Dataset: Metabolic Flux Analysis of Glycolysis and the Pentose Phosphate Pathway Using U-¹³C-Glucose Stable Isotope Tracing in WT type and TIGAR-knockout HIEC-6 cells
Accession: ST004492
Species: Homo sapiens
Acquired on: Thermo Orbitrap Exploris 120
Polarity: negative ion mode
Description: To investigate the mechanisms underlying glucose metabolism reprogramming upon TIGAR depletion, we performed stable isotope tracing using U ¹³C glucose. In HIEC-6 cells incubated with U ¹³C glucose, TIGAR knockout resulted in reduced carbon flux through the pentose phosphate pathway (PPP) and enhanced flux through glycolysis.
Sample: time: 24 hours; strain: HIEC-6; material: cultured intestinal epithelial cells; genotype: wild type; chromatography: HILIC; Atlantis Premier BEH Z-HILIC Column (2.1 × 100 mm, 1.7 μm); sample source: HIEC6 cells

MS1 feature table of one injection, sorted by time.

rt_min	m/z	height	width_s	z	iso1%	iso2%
4.46	238.0309	5.2e5	2	-	-	-
4.46	290.0882	4.4e5	4	1	18	-
4.46	590.0043	2.0e5	2	-	-	-
4.47	261.0526	1.3e6	2	1	8	-
4.47	119.0170	1.2e6	4	-	-	-
4.47	320.0340	8.6e5	2	1	9	-
4.47	92.0345	4.4e5	2	-	-	-
4.47	159.0023	3.4e5	2	-	-	-
4.47	115.9207	3.0e5	1	-	-	-
4.47	179.0561	3.0e5	5	-	-	-
4.47	249.9867	2.7e5	2	-	-	-
4.47	208.9740	2.7e5	2	-	-	-
4.47	185.0544	2.3e5	1	-	-	-
4.47	663.0572	2.2e5	2	-	-	-
4.47	215.0649	1.8e6	2	1	7	-
4.47	146.0651	1.2e6	1	-	-	-
4.47	88.0404	1.0e6	3	-	-	-
4.47	196.9943	7.0e5	2	-	-	-
4.47	178.9837	3.7e5	2	-	-	-
4.47	189.9656	3.6e5	2	-	-	-
4.47	250.9846	3.4e5	3	-	-	-
4.47	251.0762	3.3e5	2	-	-	-
4.47	417.0479	2.9e5	2	-	-	-
4.47	581.0541	2.6e5	1	-	-	-
4.47	499.0510	2.5e5	2	-	-	-
4.47	335.0451	2.3e5	2	-	-	-
4.48	154.9474	8.9e5	2	-	-	-
4.48	203.0285	5.6e5	3	-	-	-
4.48	172.9579	5.0e5	2	-	-	-
4.48	259.0911	4.8e5	3	-	-	-
4.48	417.0922	4.0e5	2	-	-	-
4.48	139.0434	3.8e5	4	-	-	-
4.48	256.0914	3.1e5	1	-	-	-
4.48	514.1068	2.2e5	2	-	-	-
4.48	350.1004	2.1e5	2	-	-	-
4.48	332.0898	2.0e6	1	1	8	-
4.48	106.9808	2.0e6	2	-	-	-
4.48	194.9058	1.2e6	2	-	-	-
4.48	335.0895	1.2e6	2	-	-	-
4.48	257.0755	5.9e5	1	-	-	-
4.48	188.9839	4.4e5	2	-	-	-
4.48	85.0043	3.8e5	5	-	-	-
4.48	83.0251	3.2e5	4	-	-	-
4.48	570.0884	2.1e5	2	-	-	-
4.48	245.0432	1.6e6	2	1	9	-
4.48	251.0633	1.3e6	2	-	-	-
4.48	203.0205	9.5e5	5	-	-	-
4.48	487.1781	5.6e5	2	-	-	-
4.48	248.0533	4.5e5	2	-	-	-
4.48	488.0851	3.0e5	1	-	-	-
4.48	428.0639	2.4e5	1	-	-	-
4.49	146.0589	1.1e6	1	-	-	-
4.49	275.0319	5.6e5	2	-	-	-
4.49	295.1023	4.6e5	4	-	-	-
4.49	503.1402	3.4e5	2	-	-	-
4.49	205.0175	3.1e5	3	-	-	-
4.49	79.9573	2.9e5	3	-	-	-
4.49	585.1471	2.7e5	4	-	-	-
4.49	258.9870	2.7e5	2	-	-	-
4.49	421.1375	1.4e6	2	1	14	-
4.50	237.0915	5.3e5	12	-	-	-
4.50	757.2395	4.0e5	2	1	34	-
4.50	925.2902	2.9e5	2	-	-	-
4.50	753.1975	2.5e5	2	-	-	-
4.50	238.9129	2.0e5	4	-	-	-
4.50	395.1160	1.5e6	4	1	16	-
4.50	589.1885	6.4e5	2	-	-	-
4.50	99.0564	4.3e5	3	-	-	-
4.50	114.9341	3.8e5	4	-	-	-
4.50	564.1703	3.1e5	2	-	-	-
4.50	261.0027	2.6e5	5	-	-	-
4.51	115.9207	1.9e6	2	-	-	-
4.51	182.9867	1.1e6	2	-	-	-
4.51	125.0357	8.9e5	3	-	-	-
4.51	245.9716	5.2e5	4	-	-	-
4.51	101.9338	4.2e5	2	-	-	-
4.51	671.1946	3.0e5	3	-	-	-
4.51	662.1686	2.6e5	2	-	-	-
4.51	329.0871	2.4e5	4	-	-	-
4.51	78.2787	2.3e5	4	-	-	-
4.51	146.0590	1.6e6	2	1	7	-
4.51	314.1103	1.5e6	4	-	-	-
4.51	201.0710	1.4e6	5	1	6	12
4.51	84.0455	1.3e6	3	-	-	-
4.51	347.0506	6.9e5	3	1	17	37
4.51	494.1173	6.9e5	2	-	-	-
4.51	985.3168	6.1e5	2	1	41	-
4.51	99.9496	5.7e5	2	-	-	-
4.51	110.0441	5.1e5	3	-	-	-
4.51	82.0298	4.6e5	3	-	-	-
4.51	330.0243	3.3e5	3	-	-	-
4.51	132.9235	3.0e5	2	-	-	-
4.51	164.9762	2.9e5	2	-	-	-
4.52	101.0720	1.8e6	3	-	-	-
4.52	203.0866	1.7e6	3	-	-	-
4.52	817.2663	1.4e6	2	1	34	-
4.52	563.1671	1.3e6	3	-	-	-
4.52	244.9739	1.1e6	4	1	13	-
4.52	731.2181	1.1e6	2	1	26	-
4.52	348.0485	6.4e5	3	1	17	-
4.52	899.2692	5.6e5	2	1	41	-
4.52	262.0005	5.5e5	4	-	-	-
4.52	493.1199	4.4e5	2	-	-	-
4.52	200.9973	2.6e5	2	-	-	-
4.52	253.9875	2.4e5	2	-	-	-
4.52	661.1709	2.3e5	2	-	-	-
4.52	707.1734	2.2e5	2	-	-	-
4.52	645.1701	8.4e5	3	1	19	-
4.52	813.2213	4.3e5	3	1	32	-
4.52	335.0951	3.2e5	3	-	-	-
4.52	283.2643	2.5e5	4	-	-	-
4.52	243.9761	1.3e6	4	1	8	11
4.53	727.1733	4.8e5	2	1	36	-
4.53	98.0247	3.1e5	4	-	-	-
4.53	809.1763	3.0e5	2	-	-	-
4.53	667.1521	2.6e5	2	-	-	-
4.53	167.0438	2.1e6	5	1	7	-
4.53	194.9058	1.3e6	3	-	-	-
4.53	477.1191	8.4e5	4	1	21	-
4.53	559.1222	6.1e5	4	-	-	-
4.53	228.0683	5.9e5	5	-	-	-
4.53	309.0681	5.8e5	6	1	12	-
4.53	723.1282	3.9e5	3	1	27	-
4.53	499.1012	3.5e5	4	-	-	-
4.53	199.9863	2.4e5	5	-	-	-
4.53	357.0768	2.1e5	4	-	-	-
4.53	641.0905	2.0e5	74	-	-	-
4.54	286.1020	2.1e6	2	1	13	-
4.54	499.2184	9.1e5	3	-	-	-
4.54	641.1251	4.2e5	2	-	-	-
4.54	581.1042	3.7e5	2	-	-	-
4.54	413.0531	6.4e5	3	1	19	-
4.54	249.0468	5.8e5	6	-	-	-
4.54	473.0741	4.6e5	3	1	20	-
4.54	331.0500	4.5e5	4	-	-	-
4.54	257.0755	2.1e5	2	-	-	-
4.55	223.0200	1.2e6	2	-	-	-
4.55	391.0710	5.5e5	4	-	-	-
4.55	231.0428	4.1e5	3	-	-	-
4.55	495.0562	4.0e5	3	1	22	-
4.55	637.0802	3.6e5	4	-	-	-
4.55	555.0772	4.3e5	3	1	23	-
4.55	719.0834	2.5e5	3	-	-	-
4.55	743.0447	2.2e5	3	-	-	-
4.56	577.0591	3.2e5	3	-	-	-
4.57	117.9287	1.2e6	2	-	-	-
4.57	272.8832	7.8e5	2	-	-	-
4.57	154.9474	7.2e5	2	-	-	-
4.57	481.9828	6.2e5	5	-	-	-
4.57	633.0354	4.9e5	4	-	-	-
4.57	574.9934	3.1e5	4	1	20	-
4.57	98.9491	2.7e5	12	-	-	-
4.57	298.1297	2.4e5	5	-	-	-
4.57	738.9997	2.3e5	3	1	20	-
4.57	176.8953	2.3e5	2	-	-	-
4.57	223.0200	1.6e6	5	1	8	-
4.57	469.0292	8.1e5	4	1	14	-
4.57	314.9302	4.4e5	2	1	22	-
4.57	192.9114	3.2e5	2	-	-	-
4.57	388.0295	2.2e5	4	1	23	-
4.57	195.9058	7.6e5	2	1	12	-
4.57	399.9797	4.8e5	6	-	-	-
4.57	656.9966	3.5e5	3	1	22	-
4.57	146.9660	2.6e5	2	-	-	-
4.57	410.9874	2.5e5	4	-	-	-
4.57	232.9247	2.1e5	3	-	-	-
4.58	146.0653	1.5e6	2	-	-	-
4.58	201.0255	7.8e5	20	-	-	-
4.58	154.9474	7.7e5	2	-	-	-
4.58	236.9528	7.3e5	2	-	-	-
4.58	159.9392	7.1e5	6	-	-	-
4.58	551.0324	6.9e5	4	1	15	-
4.58	317.9768	5.1e5	8	-	-	-
4.58	118.9269	3.2e5	4	-	-	-
4.58	178.9837	2.0e5	4	-	-	-
4.58	387.0261	1.6e6	5	-	-	-
4.58	89.0244	7.4e5	3	-	-	-
4.58	172.9579	4.7e5	4	-	-	-
4.58	196.9943	4.0e5	4	-	-	-
4.58	480.9851	3.3e5	4	-	-	-
4.58	398.9819	2.7e5	5	-	-	-
4.58	239.0398	2.3e5	4	-	-	-
4.58	221.0307	2.2e5	4	-	-	-
4.59	152.9957	2.1e5	1	-	-	-
4.59	203.0285	3.1e5	5	-	-	-
4.60	173.0931	1.2e6	3	1	7	-
4.60	159.9392	8.2e5	4	-	-	-
4.60	223.0283	6.6e5	16	-	-	-
4.60	92.0345	5.4e5	4	-	-	-
4.60	165.0404	4.9e5	2	-	-	-
4.60	139.0434	5.2e5	6	-	-	-
4.60	135.0299	4.4e5	5	-	-	-
4.60	119.0170	4.4e5	5	-	-	-
4.61	164.0387	7.0e5	3	-	-	-
4.61	481.0080	3.3e5	3	-	-	-
4.61	563.0110	3.2e5	4	-	-	-
4.61	644.1290	2.2e5	4	1	25	-
4.61	405.1746	2.1e5	2	-	-	-
4.61	645.0144	2.1e5	3	-	-	-
4.61	113.0357	1.3e6	1	-	-	-
